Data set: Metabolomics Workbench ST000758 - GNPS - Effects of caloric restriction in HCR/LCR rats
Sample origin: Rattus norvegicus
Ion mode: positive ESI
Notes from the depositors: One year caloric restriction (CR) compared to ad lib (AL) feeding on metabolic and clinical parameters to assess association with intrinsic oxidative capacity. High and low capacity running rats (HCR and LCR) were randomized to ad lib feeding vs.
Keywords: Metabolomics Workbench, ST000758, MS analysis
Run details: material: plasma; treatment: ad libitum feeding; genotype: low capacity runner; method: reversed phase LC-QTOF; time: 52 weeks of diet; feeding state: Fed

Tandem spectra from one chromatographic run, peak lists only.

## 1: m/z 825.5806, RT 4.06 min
peak_list = [(184.0729,11),(185.0784,2),(807.5672,34),(825.5750,100)]

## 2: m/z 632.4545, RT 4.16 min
peak_list = [(147.1185,4),(201.1642,3),(287.2764,3),(369.3498,100),(370.3558,11),(371.3596,7),(597.4437,4),(615.4047,5),(615.4594,4),(632.4534,31)]

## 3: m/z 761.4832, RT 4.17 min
peak_list = [(179.1052,5),(219.1744,87),(688.3961,4),(744.4572,11),(761.4835,100)]

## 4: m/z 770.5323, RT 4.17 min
peak_list = [(184.0715,18),(383.3254,2),(752.5240,45),(770.5306,100)]

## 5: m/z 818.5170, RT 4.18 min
peak_list = [(184.0731,59),(800.5786,100),(818.5153,6)]

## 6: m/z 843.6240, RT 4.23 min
peak_list = [(184.0728,21),(674.4364,4),(675.4391,11),(807.5704,68),(825.5801,100)]

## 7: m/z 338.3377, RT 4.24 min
peak_list = [(69.0711,8),(88.0774,19),(101.0568,6),(134.0982,6),(135.1163,7),(171.1356,8),(233.1729,12),(256.2651,100),(267.1783,13),(303.2259,11),(321.3232,4)]

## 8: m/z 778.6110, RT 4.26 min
peak_list = [(129.0545,9),(147.0655,8),(149.0222,12),(167.0319,4),(184.0731,10),(241.1834,9),(259.1896,14),(261.1442,4),(279.1592,5),(371.3145,100),(387.3443,3),(388.3417,38),(391.2833,46),(595.4380,4),(719.4256,4),(743.5286,3),(760.5621,7)]

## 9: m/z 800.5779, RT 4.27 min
peak_list = [(184.0730,18),(369.3519,2),(391.2838,3),(392.2871,5),(393.2879,3),(764.5575,2),(782.5645,55),(800.5715,100)]

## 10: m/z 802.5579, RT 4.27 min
peak_list = [(184.0733,12),(185.0770,1),(367.3352,1),(369.3526,2),(383.3301,2),(767.5510,1),(784.5649,13),(785.5405,1),(800.0300,1),(802.5593,100)]

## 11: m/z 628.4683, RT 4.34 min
peak_list = [(104.1066,10),(119.0828,7),(133.0635,7),(135.1214,4),(147.1164,5),(177.0910,99),(203.1812,5),(223.0615,9),(233.2246,7),(341.0170,6),(355.0756,34),(355.2065,5),(355.2181,10),(367.3323,17),(369.3509,100),(370.3376,8),(371.0982,25),(383.3316,21),(384.3409,5),(397.3527,7),(415.2360,13),(423.3795,12),(445.1182,5),(467.3713,11),(467.3933,8),(569.3624,82),(611.4330,45),(626.4782,7)]

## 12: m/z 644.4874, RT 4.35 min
peak_list = [(161.1391,3),(241.1053,10),(367.3352,7),(369.3494,100),(371.3669,9),(383.3238,3),(383.3669,6),(455.3720,3),(467.3758,6),(585.3278,4),(603.4040,5),(609.4711,9),(627.4564,17),(644.4844,64)]

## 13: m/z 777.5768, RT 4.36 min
peak_list = [(184.0732,15),(185.0767,5),(186.0783,3),(757.5569,4),(759.5619,100),(777.5724,62)]

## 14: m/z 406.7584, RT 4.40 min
peak_list = [(163.0154,5),(295.1933,6),(313.2042,3),(317.1791,100),(335.1887,36),(353.2032,4),(397.7545,15),(406.7599,32)]

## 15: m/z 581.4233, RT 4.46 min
peak_list = [(175.1442,3),(369.3486,23),(383.3296,87),(384.3656,21),(430.0504,3),(563.4254,6),(581.4291,100)]

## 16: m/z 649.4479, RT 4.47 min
peak_list = [(280.1195,4),(303.3072,4),(312.3259,100),(338.3427,40),(369.3572,7),(370.3554,15),(383.3324,25),(649.4524,93)]

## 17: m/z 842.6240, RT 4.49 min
peak_list = [(184.0734,33),(806.5689,15),(824.5798,100)]

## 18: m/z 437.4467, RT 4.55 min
peak_list = [(59.0599,4),(83.0869,3),(88.1127,4),(98.9775,7),(100.1112,36),(149.0155,4),(149.0284,5),(184.0749,38),(256.9664,35),(274.9754,20),(280.1541,9),(296.2001,4),(317.0996,6),(317.1825,6),(318.1900,8),(334.9892,4),(350.3345,4),(375.2739,47),(376.2829,25),(377.2913,100),(393.2823,4),(395.2762,7),(395.3009,44),(402.3265,9),(402.3492,9),(420.3322,7)]

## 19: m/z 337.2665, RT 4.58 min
peak_list = [(98.9758,37),(149.0253,46),(201.0559,79),(216.9450,69),(217.0390,82),(319.3025,100)]

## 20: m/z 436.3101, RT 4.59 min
peak_list = [(98.9756,2),(149.0228,4),(333.1720,2),(352.1845,2),(374.2668,5),(376.2882,45),(391.2875,2),(394.2961,19),(406.2490,2),(419.1647,3),(419.3129,6),(419.3450,2),(436.3093,100)]

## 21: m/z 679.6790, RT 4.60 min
peak_list = [(59.0635,69),(184.0780,8),(283.0851,5),(304.3205,13),(311.1164,5),(322.3194,22),(338.3424,27),(339.3448,51),(340.3471,100),(341.0949,32),(341.3534,60),(342.0970,40),(342.1153,12),(342.3464,15),(342.3591,33),(369.3532,6),(369.3737,7),(370.3562,9),(510.7575,6),(635.3513,5),(648.4096,5),(661.4301,10),(661.4991,12),(662.4454,8),(662.4711,15),(662.6103,5),(677.1650,20),(679.6751,42)]

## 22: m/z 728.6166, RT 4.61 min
peak_list = [(149.0228,31),(167.0342,10),(261.1486,4),(279.1606,11),(391.2833,100)]

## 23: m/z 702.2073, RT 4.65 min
peak_list = [(223.0650,10),(225.0429,4),(266.9973,10),(268.9815,4),(281.0526,13),(285.0056,8),(297.0809,9),(299.0621,3),(341.0185,29),(355.0718,57),(359.0413,3),(367.3383,7),(369.3493,10),(371.1008,50),(383.3386,3),(429.0865,34),(445.1204,37),(453.3553,3),(478.3284,5),(519.1281,4),(643.2902,6),(643.3301,4),(644.2634,4),(644.2936,17),(667.1902,8),(667.4884,4),(685.4270,3),(702.2147,100)]

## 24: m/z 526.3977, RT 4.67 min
peak_list = [(89.0612,3),(133.0854,11),(184.0705,7),(185.0819,3),(327.2019,58),(367.3343,9),(383.3257,26),(384.3340,100),(491.3643,4),(491.4300,10),(508.3796,5),(509.2837,11),(509.3964,9),(509.4589,6)]

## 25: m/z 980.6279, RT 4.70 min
peak_list = [(621.3085,11),(638.3371,5),(643.2886,100),(980.6298,48)]

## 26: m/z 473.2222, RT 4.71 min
peak_list = [(147.0199,17),(147.1162,4),(165.0296,5),(225.0668,4),(229.0002,5),(249.0674,5),(305.0345,7),(305.1310,4),(361.0971,12),(361.1913,26),(417.1586,100),(417.2549,24),(473.2182,36)]

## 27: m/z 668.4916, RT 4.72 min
peak_list = [(189.1633,4),(203.1773,3),(257.2324,4),(283.1191,4),(313.2928,3),(367.3352,5),(369.3481,100),(383.3351,5),(395.2513,3),(479.3768,6),(615.4781,12),(615.5204,6),(622.3166,3),(623.3067,17),(627.3206,54),(627.3562,7),(633.4833,4),(643.3126,6),(645.3279,56),(650.5162,3),(651.4620,8),(668.4927,25)]

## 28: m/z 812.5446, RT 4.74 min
peak_list = [(184.0728,14),(794.5619,38),(812.5440,100)]

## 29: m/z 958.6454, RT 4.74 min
peak_list = [(509.1823,8),(565.2466,11),(621.3074,100),(958.6385,58)]

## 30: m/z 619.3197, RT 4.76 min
peak_list = [(189.1445,9),(369.3457,37),(370.3549,18),(383.3308,100),(523.4061,44)]

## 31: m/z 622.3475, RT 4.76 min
peak_list = [(215.1434,5),(216.1468,4),(223.0520,19),(224.0555,10),(271.2061,9),(272.2086,11),(279.1150,15),(280.1187,14),(335.1782,13),(336.1811,16),(397.0611,5),(398.0635,5),(433.1545,6),(434.1577,8),(453.1227,17),(454.1269,29),(509.1856,37),(510.1890,100),(565.2473,13),(566.2514,75),(620.3154,3)]

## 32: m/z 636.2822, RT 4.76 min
peak_list = [(135.1205,5),(215.1418,13),(219.1695,19),(223.0573,10),(223.0697,6),(224.0552,6),(268.1149,4),(272.1988,25),(280.1219,47),(291.2142,11),(367.3277,12),(369.3490,17),(397.0624,8),(398.0621,13),(433.1670,9),(453.1092,21),(453.1318,18),(454.1281,76),(509.1960,56),(510.1913,77),(565.2136,8),(619.2797,32),(619.4395,43),(621.3127,13),(622.3069,100)]

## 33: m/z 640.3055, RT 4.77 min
peak_list = [(223.0524,4),(272.2091,3),(279.1147,3),(280.1185,4),(335.1777,3),(336.1814,5),(337.1846,4),(454.1274,7),(455.1294,8),(509.1859,4),(510.1896,19),(511.1920,29),(566.2518,10),(567.2549,31),(622.3151,9),(623.3163,100)]

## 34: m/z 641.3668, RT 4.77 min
peak_list = [(455.1286,4),(456.1316,3),(511.1913,12),(512.1954,16),(567.2545,6),(568.2576,17),(623.3140,5),(624.3193,100)]

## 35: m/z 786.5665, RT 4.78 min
peak_list = [(184.0733,21),(367.3366,5),(369.3521,7),(383.3308,3),(733.5343,2),(751.5416,2),(768.5502,54),(769.5564,3),(786.5651,100)]

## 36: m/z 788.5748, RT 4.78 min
peak_list = [(184.0733,23),(770.5702,100),(788.5776,63)]

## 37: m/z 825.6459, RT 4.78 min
peak_list = [(184.0736,23),(185.0768,3),(807.5718,100)]

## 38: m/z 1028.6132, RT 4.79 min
peak_list = [(509.1836,4),(565.2466,8),(621.3094,100),(638.3351,37),(1028.6139,14)]

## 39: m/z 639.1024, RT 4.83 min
peak_list = [(223.0518,6),(224.0551,3),(271.2054,5),(272.2090,6),(279.1145,7),(280.1179,6),(335.1771,8),(336.1808,10),(453.1224,9),(454.1261,11),(509.1842,22),(510.1873,30),(565.2469,12),(566.2495,37),(620.3167,3),(621.3094,15),(622.3112,100),(623.9455,5)]

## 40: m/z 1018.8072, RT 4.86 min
peak_list = [(369.3523,100),(501.3943,13),(518.4202,16),(1018.8062,20)]

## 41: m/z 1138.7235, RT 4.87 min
peak_list = [(565.2462,5),(621.3104,100),(638.3362,55),(1138.7201,25)]

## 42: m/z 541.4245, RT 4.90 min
peak_list = [(383.3300,100),(425.3774,16),(541.4234,21)]

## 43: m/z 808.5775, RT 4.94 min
peak_list = [(184.0729,17),(369.3514,1),(749.4741,1),(790.5695,46),(808.5770,100)]

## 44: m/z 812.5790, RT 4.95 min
peak_list = [(184.0730,22),(794.5684,99),(812.5729,100)]

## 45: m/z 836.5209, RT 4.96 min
peak_list = [(184.0734,22),(777.4435,16),(801.5676,3),(818.5690,100)]

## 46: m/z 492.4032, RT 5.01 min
peak_list = [(100.1136,4),(102.1284,100),(251.0470,28),(307.1114,28),(325.2127,7),(363.1712,82),(411.0903,4),(418.3683,5),(419.2357,58),(475.2999,98),(492.4058,50)]

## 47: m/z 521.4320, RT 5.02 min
peak_list = [(59.0635,30),(126.0235,3),(184.0728,3),(296.9398,1),(313.0632,1),(357.0491,1),(367.3105,1),(369.3325,1),(371.3518,3),(372.3643,1),(372.3817,1),(400.9723,2),(405.3122,1),(417.1577,11),(419.3516,4),(461.2718,2),(485.4124,1),(503.3140,2),(504.3135,2),(504.3452,2),(504.3833,2),(504.4562,4),(521.4305,100)]

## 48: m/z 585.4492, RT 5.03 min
peak_list = [(59.0638,24),(135.1171,4),(147.1257,9),(175.1481,4),(195.0357,39),(205.1932,3),(216.0812,3),(230.2498,3),(367.3244,8),(368.3416,9),(369.3524,100),(370.3489,11),(372.2267,6),(383.3257,14),(383.3464,10),(384.3308,11),(385.3439,16),(397.2378,6),(525.2759,9),(525.3793,41),(567.4180,15),(567.4313,5),(567.4605,5),(568.4353,9)]

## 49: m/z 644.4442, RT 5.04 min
peak_list = [(227.1281,9),(241.1087,5),(243.2169,6),(313.2737,15),(314.2740,11),(315.2776,9),(351.2578,9),(353.2577,7),(367.3454,8),(369.3512,100),(370.3591,10),(371.3609,5),(383.3276,34),(411.3503,6),(413.3532,6),(439.3833,8),(455.3393,6),(468.3736,9),(469.3813,17),(493.4092,6),(507.4021,8),(508.3964,14),(509.4109,26),(591.4905,74),(609.4496,13),(609.4912,47),(627.4203,62),(642.4282,8)]

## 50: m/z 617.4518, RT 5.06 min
peak_list = [(59.0622,2),(147.1128,2),(201.1588,1),(231.0948,6),(243.2016,1),(249.1092,1),(273.2599,3),(283.0622,2),(317.1808,2),(367.3389,6),(368.3377,1),(369.3478,13),(370.3490,4),(370.3658,3),(371.3595,9),(372.3585,6),(372.3861,2),(383.3191,2),(383.3289,10),(507.3656,2),(599.4332,18),(599.4772,5),(600.4778,3),(615.4711,1),(615.4991,2),(617.4529,100)]

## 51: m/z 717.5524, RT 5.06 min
peak_list = [(124.9988,1),(184.0729,23),(339.2852,1),(367.3367,2),(369.3522,6),(370.3558,2),(383.2438,1),(383.3288,12),(384.2414,3),(384.3366,1),(468.3716,6),(476.3458,1),(597.3210,1),(682.5234,2),(699.5231,3),(699.5457,3),(717.5490,100)]
